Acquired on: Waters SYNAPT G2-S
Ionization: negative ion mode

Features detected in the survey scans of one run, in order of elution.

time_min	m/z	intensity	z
9.70	233.154	2.6e2	-
9.70	283.262	2.4e2	-
9.70	138.910	2.4e2	-
9.70	167.033	2.2e2	-
9.70	149.046	2.0e2	-
9.76	323.217	2.7e3	-
9.76	299.257	2.0e3	-
9.76	395.238	1.4e3	-
9.76	449.306	6.5e2	-
9.76	176.895	4.6e2	-
9.76	201.113	4.6e2	-
9.76	678.427	2.1e2	-
9.83	492.354	5.6e2	-
9.83	201.859	4.1e2	-
9.83	478.840	2.9e2	-
9.83	101.941	2.7e2	-
9.83	376.899	2.4e2	-
9.83	318.948	2.3e2	-
9.83	218.987	2.2e2	-
9.89	178.050	1.4e3	-
9.89	238.834	1.4e3	-
9.89	494.814	6.9e2	-
9.89	672.846	6.0e2	-
9.89	290.857	5.8e2	-
9.89	179.054	4.0e2	-
9.89	630.783	3.3e2	-
9.89	814.764	3.2e2	-
9.89	562.797	3.1e2	-
9.89	333.131	2.8e2	-
9.89	151.040	2.2e2	-
9.97	144.923	2.6e3	1
9.97	653.393	1.1e3	-
9.97	136.892	1.0e3	-
9.97	520.902	9.6e2	-
9.97	374.902	8.1e2	-
9.97	263.875	6.8e2	-
9.97	568.827	6.6e2	-
9.97	358.842	5.8e2	-
9.97	510.787	4.8e2	-
9.97	158.082	4.7e2	-
